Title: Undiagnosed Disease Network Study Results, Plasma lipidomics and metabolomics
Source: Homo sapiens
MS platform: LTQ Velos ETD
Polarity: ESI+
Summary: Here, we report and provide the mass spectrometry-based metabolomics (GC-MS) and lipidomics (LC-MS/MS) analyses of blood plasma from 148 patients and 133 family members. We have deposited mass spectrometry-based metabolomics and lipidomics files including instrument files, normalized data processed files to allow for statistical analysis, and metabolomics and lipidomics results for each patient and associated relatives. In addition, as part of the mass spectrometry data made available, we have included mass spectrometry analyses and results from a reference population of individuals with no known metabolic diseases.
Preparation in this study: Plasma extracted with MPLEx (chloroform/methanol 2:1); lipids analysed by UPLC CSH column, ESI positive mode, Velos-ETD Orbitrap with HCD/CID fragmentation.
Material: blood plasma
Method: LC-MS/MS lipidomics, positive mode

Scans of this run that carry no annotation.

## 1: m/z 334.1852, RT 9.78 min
99.0640 <0.26> 101.0749 <0.38> 109.0039 <0.17> 110.9986 <0.18> 115.1351 <0.24> 123.1635 <0.12> 125.1206 <0.12> 149.1154 <0.16> 157.0948 <0.25> 167.1489 <0.15> 169.2102 <0.26> 171.1917 <0.26> 215.2251 <0.16> 243.2019 <0.12> 271.1003 <0.12> 299.2066 <0.28> 316.2225 <0.95> 317.1455 <1.00>

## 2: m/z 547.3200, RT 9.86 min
309.2639 <0.10> 373.1897 <0.05> 417.2213 <0.20> 432.9216 <0.05> 447.3650 <0.06> 459.3669 <0.11> 487.2827 <0.27> 488.3741 <0.05> 489.3007 <0.13> 501.5202 <0.06> 503.5067 <0.05> 510.7788 <0.07> 511.5237 <0.14> 512.4534 <0.09> 528.5478 <0.48> 529.4547 <1.00> 530.3566 <0.46> 538.4698 <0.06>

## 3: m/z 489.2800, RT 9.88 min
317.2650 <0.05> 341.2644 <0.05> 359.2606 <0.09> 377.2011 <0.05> 389.3514 <0.05> 401.2643 <0.09> 413.3024 <0.06> 415.3256 <0.06> 429.1633 <0.19> 431.2736 <0.10> 443.4618 <0.06> 445.4188 <0.11> 452.5411 <0.05> 453.3800 <0.15> 470.5155 <0.34> 471.3868 <1.00> 472.2660 <0.40> 480.8448 <0.34>

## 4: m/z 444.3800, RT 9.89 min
123.1209 <0.04> 255.0935 <0.03> 313.2004 <0.04> 314.2292 <0.04> 324.2802 <0.06> 325.4027 <0.10> 367.1739 <0.08> 369.2443 <0.03> 381.3881 <0.04> 384.2375 <0.05> 385.2965 <0.05> 386.3150 <0.03> 399.2322 <0.08> 408.6856 <0.04> 409.3504 <0.15> 412.3794 <0.06> 426.2336 <0.32> 427.2112 <1.00>

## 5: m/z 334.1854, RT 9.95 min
97.0817 <0.26> 101.0574 <0.26> 109.0549 <0.18> 111.1443 <0.15> 113.1092 <0.32> 115.1148 <0.22> 123.1494 <0.13> 149.0672 <0.14> 157.1797 <0.21> 167.1781 <0.23> 169.0595 <0.23> 171.1278 <0.28> 204.1647 <0.11> 215.1749 <0.16> 274.0851 <0.13> 299.1564 <0.17> 316.2704 <0.61> 317.1915 <1.00>

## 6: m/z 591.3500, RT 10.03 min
309.3743 <0.06> 375.0671 <0.06> 403.3127 <0.06> 405.3314 <0.05> 419.3576 <0.09> 435.4171 <0.06> 461.3676 <0.15> 475.2713 <0.06> 503.4846 <0.08> 531.2855 <0.17> 533.4271 <0.17> 547.3068 <0.06> 555.5411 <0.10> 556.3858 <0.08> 559.5266 <0.09> 572.6964 <0.31> 573.5226 <1.00> 574.4354 <0.26>

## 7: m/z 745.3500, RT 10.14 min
184.1034 <0.05> 369.2631 <0.05> 441.3223 <0.06> 485.2538 <0.06> 503.4131 <0.06> 543.3690 <0.06> 557.3552 <0.05> 615.3957 <0.20> 657.5305 <0.08> 671.4695 <0.09> 685.5137 <0.20> 687.2927 <1.00> 701.2920 <0.06> 709.8767 <0.07> 710.5801 <0.05> 726.7483 <0.07> 727.6227 <0.97> 728.5809 <0.29>

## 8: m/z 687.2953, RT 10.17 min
198.9918 <0.19> 331.0855 <0.23> 387.1478 <0.66> 519.1088 <0.14> 575.1709 <0.76> 631.2335 <1.00> 687.2949 <0.24>

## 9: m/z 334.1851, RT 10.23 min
97.0829 <0.39> 99.0596 <0.20> 101.0567 <0.28> 113.1023 <0.19> 115.1400 <0.29> 123.1007 <0.17> 131.0457 <0.13> 141.0757 <0.18> 149.1252 <0.27> 157.0769 <0.18> 169.0710 <0.27> 171.0582 <0.23> 204.1651 <0.11> 215.1419 <0.15> 274.2693 <0.10> 299.1091 <0.15> 316.2180 <0.64> 317.1674 <1.00>

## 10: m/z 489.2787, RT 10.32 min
123.1180 <0.05> 317.1872 <0.05> 359.3126 <0.09> 377.2053 <0.08> 401.3216 <0.12> 413.3567 <0.05> 427.5087 <0.05> 429.0930 <0.24> 431.3836 <0.18> 445.3002 <0.55> 446.3531 <0.23> 453.4945 <0.13> 454.3759 <0.07> 457.4584 <0.05> 470.7382 <0.40> 471.4559 <1.00> 472.2950 <0.42> 480.8442 <0.51>

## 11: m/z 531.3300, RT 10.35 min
122.9860 <0.05> 324.9863 <0.06> 341.1814 <0.08> 399.3101 <0.07> 401.2366 <0.14> 417.2951 <0.07> 443.2893 <0.11> 455.3872 <0.07> 457.2868 <0.06> 471.3250 <0.29> 473.2174 <0.14> 485.3506 <0.09> 495.4341 <0.20> 496.3874 <0.11> 503.3971 <0.06> 512.5914 <0.11> 513.4314 <1.00> 514.3240 <0.29>

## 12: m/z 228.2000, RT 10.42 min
95.1107 <0.03> 109.1115 <0.04> 151.1621 <0.04> 175.1880 <0.43> 193.1846 <0.94> 210.2679 <0.22> 211.1723 <1.00>
